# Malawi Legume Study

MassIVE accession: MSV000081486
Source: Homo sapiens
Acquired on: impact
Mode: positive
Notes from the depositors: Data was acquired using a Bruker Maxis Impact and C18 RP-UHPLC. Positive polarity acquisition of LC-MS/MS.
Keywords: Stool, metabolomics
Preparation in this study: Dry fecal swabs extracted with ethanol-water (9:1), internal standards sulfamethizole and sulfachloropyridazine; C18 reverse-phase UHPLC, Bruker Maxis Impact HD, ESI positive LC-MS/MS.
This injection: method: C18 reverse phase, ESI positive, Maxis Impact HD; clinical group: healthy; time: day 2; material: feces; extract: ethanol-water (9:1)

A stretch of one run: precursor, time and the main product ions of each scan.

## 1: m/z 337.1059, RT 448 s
Product m/z	Rel. Int.
337.1071	1.00
335.2160	0.03
331.2176	0.05
301.8630	0.02
294.7337	0.03
294.2370	0.02
264.2631	0.02
256.2648	0.02
238.1191	0.02
221.2309	0.02
209.0753	0.02
184.8867	0.02
169.0341	0.04
166.0609	0.02
138.1404	0.02
123.0470	0.02
109.0762	0.02
85.0306	0.03

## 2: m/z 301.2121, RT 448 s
Product m/z	Rel. Int.
301.2134	1.00
276.2628	0.08
275.2556	0.01
260.2617	0.02
259.2569	0.04
258.2530	0.10
258.2038	0.01
257.2509	0.02
240.2409	0.04
239.2436	0.02
219.2113	0.01
202.1052	0.01
183.1053	0.01
160.1497	0.02
109.1030	0.02
96.0890	0.03
95.0889	0.03
86.1024	0.02

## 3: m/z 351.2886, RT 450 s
Product m/z	Rel. Int.
351.2893	1.00
349.3146	0.02
349.1959	0.06
349.1798	0.04
331.3123	0.03
304.2650	0.02
295.2861	0.04
289.3592	0.04
266.2923	0.02
179.0469	0.03
167.9787	0.04
151.1479	0.05
123.0225	0.03
121.0683	0.03
77.0047	0.03

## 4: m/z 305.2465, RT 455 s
Product m/z	Rel. Int.
305.2448	1.00
302.9586	0.11
298.2008	0.04
239.2008	0.04
206.1233	0.05
162.9089	0.04
138.0139	0.06
129.0996	0.04
118.0517	0.06

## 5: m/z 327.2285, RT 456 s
Product m/z	Rel. Int.
327.2282	1.00
325.3025	0.05
325.1881	0.06
310.3147	0.04
302.1734	0.05
266.2627	0.14
248.2398	0.06
228.2041	0.05
212.0013	0.05
210.1908	0.06
190.0952	0.04
189.0814	0.07
179.8562	0.07
165.0535	0.06
155.1377	0.07
134.0709	0.05
129.0801	0.05
111.0809	0.06

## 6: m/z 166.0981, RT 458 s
Product m/z	Rel. Int.
166.0990	1.00
147.0936	0.06
143.9914	0.07
125.0905	0.06
125.0689	0.09
124.0872	0.50
84.9559	0.12
84.0475	0.07
83.0647	0.10

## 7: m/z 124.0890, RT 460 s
Product m/z	Rel. Int.
124.0874	1.00
116.9735	0.02
83.0617	0.04

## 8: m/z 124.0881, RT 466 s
Product m/z	Rel. Int.
124.0873	1.00
116.9702	0.02
107.0620	0.01
83.0608	0.03
79.0554	0.02
75.9462	0.01

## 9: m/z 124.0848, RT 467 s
Product m/z	Rel. Int.
124.0869	1.00
107.0572	0.01
84.0568	0.02

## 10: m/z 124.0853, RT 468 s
Product m/z	Rel. Int.
124.0869	1.00
83.0639	0.02

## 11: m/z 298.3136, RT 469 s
Product m/z	Rel. Int.
298.3115	1.00
296.2021	0.04
279.2362	0.11
276.8568	0.08
275.2509	0.05
257.2502	0.07
256.2603	0.12
211.0725	0.06
184.8838	0.11
103.0726	0.09

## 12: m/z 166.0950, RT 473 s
Product m/z	Rel. Int.
166.0985	1.00
150.0667	0.03
148.0812	0.04
143.9945	0.04
125.0731	0.11
125.0559	0.04
124.0884	0.44
84.0414	0.03
81.0425	0.04
